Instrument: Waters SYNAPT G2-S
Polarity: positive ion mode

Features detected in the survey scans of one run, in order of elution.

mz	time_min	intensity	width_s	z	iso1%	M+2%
249.222	9.19	1.6e2	44	-	-	-
149.019	9.19	1.3e2	31	-	-	-
443.330	9.27	4.2e2	16	-	-	-
152.022	9.27	3.9e2	33	-	-	-
171.099	9.27	2.6e2	76	-	-	-
145.104	9.27	2.5e2	131	-	-	-
245.096	9.27	2.5e2	32	-	-	-
265.255	9.27	1.8e2	23	-	-	-
313.215	9.33	5.5e2	21	-	-	-
557.090	9.33	3.0e2	20	-	-	-
293.174	9.33	2.0e2	31	-	-	-
163.098	9.33	1.9e2	44	-	-	-
273.095	9.41	4.3e2	28	-	-	-
180.113	9.41	1.9e2	31	-	-	-
405.168	9.41	1.8e2	31	-	-	-
166.084	9.46	5.1e2	90	-	-	-
237.186	9.46	2.8e2	47	-	-	-
291.107	9.46	2.5e2	31	-	-	-
138.055	9.46	2.4e2	76	-	-	-
177.089	9.46	1.4e2	36	-	-	-
210.125	9.46	1.3e2	28	-	-	-
399.307	9.54	7.4e2	28	1	23	-
371.255	9.54	6.1e2	12	-	-	-
160.097	9.54	2.5e2	32	-	-	-
273.185	9.54	2.5e2	31	-	-	-
320.863	9.54	2.4e2	94	-	-	-
229.156	9.54	2.2e2	47	-	-	-
187.096	9.54	1.8e2	67	-	-	-
347.179	9.60	3.0e2	31	-	-	-
531.382	9.60	3.0e2	28	-	-	-
256.264	9.60	2.7e2	41	-	-	-
301.161	9.60	2.0e2	51	-	-	-
194.116	9.60	1.6e2	48	-	-	-
350.255	9.60	1.3e2	44	-	-	-
275.161	9.60	1.3e2	44	-	-	-
153.103	9.60	9.9e1	52	-	-	-
282.279	9.65	1.2e3	20	-	-	-
179.064	9.65	4.8e2	131	-	-	-
265.251	9.65	2.8e2	112	-	-	-
271.186	9.65	2.7e2	39	-	-	-
331.207	9.65	2.3e2	88	-	-	-
308.155	9.65	1.7e2	118	-	-	-
347.185	9.65	1.6e2	34	-	-	-
354.287	9.65	1.4e2	79	-	-	-
381.109	9.65	1.3e2	20	-	-	-
282.222	9.73	1.1e3	32	-	-	-
184.889	9.73	7.6e2	109	-	-	-
361.146	9.73	3.5e2	180	-	-	-
162.103	9.73	2.5e2	36	-	-	-
237.109	9.73	2.5e2	59	-	-	-
157.083	9.73	2.2e2	24	-	-	-
279.155	9.73	1.9e2	39	-	-	-
215.125	9.79	7.2e2	117	-	-	-
261.130	9.79	4.4e2	60	-	-	-
132.077	9.79	2.8e2	136	-	-	-
166.098	9.79	2.7e2	53	-	-	-
258.279	9.79	2.0e2	28	-	-	-
323.123	9.79	1.7e2	44	-	-	-
313.077	9.87	7.9e2	55	-	-	-
258.898	9.87	3.2e2	23	-	-	-
235.130	9.87	3.0e2	111	-	-	-
216.923	9.87	2.9e2	28	-	-	-
268.850	9.87	2.7e2	43	-	-	-
138.103	9.87	2.6e2	167	-	-	-
313.090	9.87	2.5e2	49	-	-	-
291.155	9.87	2.3e2	75	-	-	-
236.174	9.87	1.8e2	41	-	-	-
161.095	9.87	1.7e2	80	-	-	-
323.127	9.87	1.4e2	73	-	-	-
566.887	9.87	1.3e2	27	-	-	-
325.274	9.92	6.4e2	24	-	-	-
200.862	9.92	4.7e2	89	-	-	-
238.223	9.92	2.2e2	68	-	-	-
368.871	9.92	2.0e2	52	-	-	-
237.183	10.00	3.6e2	15	-	-	-
224.028	10.00	3.3e2	23	-	-	-
225.044	10.00	2.6e2	147	-	-	-
203.106	10.00	1.8e2	53	-	-	-
120.081	10.00	1.3e2	73	-	-	-
122.097	10.06	4.3e2	81	-	-	-
187.093	10.06	2.4e2	40	-	-	-
385.287	10.06	1.9e2	53	-	-	-
246.082	10.06	1.5e2	78	-	-	-
251.163	10.06	1.3e2	37	-	-	-
311.125	10.12	6.7e2	16	-	-	-
121.040	10.12	1.7e2	68	-	-	-
279.194	10.12	1.1e2	48	-	-	-
317.119	10.18	5.0e2	118	-	-	-
132.063	10.18	4.0e2	21	-	-	-
252.876	10.18	2.4e2	25	-	-	-
210.192	10.18	1.6e2	45	-	-	-
304.300	10.18	1.3e2	45	-	-	-
151.088	10.18	1.0e2	37	-	-	-
243.121	10.23	3.5e2	40	-	-	-
111.092	10.23	3.0e2	143	-	-	-
343.130	10.23	2.8e2	21	-	-	-
245.099	10.23	2.7e2	29	-	-	-
336.837	10.23	2.6e2	17	-	-	-
285.205	10.23	1.8e2	71	-	-	-
280.095	10.23	1.5e2	29	-	-	-
327.104	10.23	1.3e2	29	-	-	-
143.041	10.23	1.0e2	32	-	-	-
313.078	10.27	8.9e2	66	-	-	-
334.060	10.27	3.2e2	18	-	-	-
229.085	10.27	2.5e2	82	-	-	-
273.097	10.27	2.4e2	37	-	-	-
285.074	10.27	1.9e2	73	-	-	-
130.065	10.27	1.7e2	27	-	-	-
247.115	10.27	1.7e2	29	-	-	-
164.145	10.27	1.5e2	25	-	-	-
251.159	10.27	1.4e2	58	-	-	-
239.088	10.27	1.2e2	51	-	-	-
610.176	10.35	1.5e2	29	-	-	-
472.807	10.35	1.1e2	40	-	-	-
226.152	10.40	1.1e3	292	-	-	-
248.134	10.40	2.8e2	102	-	-	-
343.295	10.40	2.6e2	47	-	-	-
347.181	10.40	2.4e2	21	-	-	-
377.121	10.40	1.4e2	32	-	-	-
217.104	10.48	1.4e3	305	-	-	-
375.209	10.48	3.9e2	25	-	-	-
137.108	10.48	3.6e2	23	-	-	-
273.149	10.48	3.1e2	89	-	-	-
177.091	10.48	2.2e2	28	-	-	-
297.241	10.48	2.1e2	108	-	-	-
156.042	10.48	2.0e2	27	-	-	-
136.112	10.48	1.9e2	53	-	-	-
187.096	10.48	1.8e2	37	-	-	-
405.173	10.48	1.7e2	130	-	-	-
114.091	10.48	1.6e2	33	-	-	-
285.128	10.48	1.2e2	36	-	-	-
138.091	10.48	1.2e2	29	-	-	-
150.128	10.48	1.2e2	62	-	-	-
524.360	10.54	3.4e2	13	-	-	-
779.152	10.54	3.1e2	29	1	48	-
268.262	10.54	2.3e2	55	-	-	-
327.075	10.54	2.0e2	20	-	-	-
247.166	10.54	1.6e2	44	-	-	-
237.181	10.54	1.3e2	36	-	-	-
598.837	10.54	1.3e2	55	-	-	-
291.111	10.62	6.7e2	238	-	-	-
413.265	10.62	5.4e2	25	-	-	-
125.987	10.62	4.2e2	48	-	-	-
313.086	10.62	4.1e2	40	-	-	-
368.872	10.62	2.2e2	44	-	-	-
245.136	10.62	2.0e2	56	-	-	-
216.836	10.62	1.7e2	95	-	-	-
249.222	10.62	1.6e2	23	-	-	-
429.238	10.67	7.2e2	23	-	-	-
235.131	10.67	3.4e2	37	-	-	-
174.128	10.67	3.2e2	37	-	-	-
166.099	10.67	2.1e2	18	-	-	-
289.125	10.67	2.1e2	23	-	-	-
394.872	10.67	2.0e2	39	-	-	-
294.937	10.67	1.9e2	17	-	-	-
462.864	10.67	1.8e2	18	-	-	-
141.091	10.67	1.8e2	76	-	-	-
355.283	10.67	1.5e2	21	-	-	-
108.081	10.67	1.2e2	44	-	-	-
207.114	10.67	9.7e1	21	-	-	-
227.125	10.73	3.1e2	79	-	-	-
182.058	10.73	2.6e2	58	-	-	-
229.087	10.73	1.8e2	36	-	-	-
273.185	10.73	1.7e2	54	-	-	-
758.214	10.73	1.7e2	26	-	-	-
553.377	10.78	2.9e2	20	-	-	-
123.056	10.78	2.6e2	61	-	-	-
318.124	10.78	1.2e2	18	-	-	-
220.143	10.78	1.1e2	36	-	-	-
150.103	10.84	2.4e2	32	-	-	-
718.838	10.84	1.8e2	39	-	-	-
253.141	10.84	1.3e2	36	-	-	-
384.844	10.84	1.2e2	21	-	-	-
251.237	10.89	4.7e2	177	-	-	-
227.127	10.89	4.5e2	26	-	-	-
213.110	10.89	4.1e2	112	-	-	-
221.117	10.89	3.2e2	54	-	-	-
184.889	10.97	2.8e2	121	-	-	-
201.073	10.97	2.8e2	83	-	-	-
248.871	10.97	2.4e2	95	-	-	-
203.107	10.97	2.3e2	37	-	-	-
125.071	10.97	2.1e2	76	-	-	-
162.102	10.97	2.0e2	93	-	-	-
213.146	10.97	1.7e2	31	-	-	-
326.378	10.97	1.7e2	114	-	-	-
229.068	10.97	1.4e2	36	-	-	-
631.110	10.97	1.2e2	40	-	-	-
237.221	11.00	9.3e2	210	-	-	-
245.103	11.00	5.1e2	127	-	-	-
446.885	11.00	4.6e2	138	-	-	-
238.225	11.00	3.4e2	47	-	-	-
315.179	11.00	2.1e2	59	-	-	-
130.066	11.00	1.8e2	78	-	-	-
161.097	11.00	1.5e2	36	-	-	-
135.091	11.00	1.4e2	58	-	-	-
362.925	11.08	5.5e2	43	-	-	-
334.064	11.08	5.4e2	18	-	-	-
218.107	11.08	3.0e2	10	-	-	-
317.122	11.08	2.9e2	23	-	-	-
237.111	11.08	2.4e2	80	-	-	-
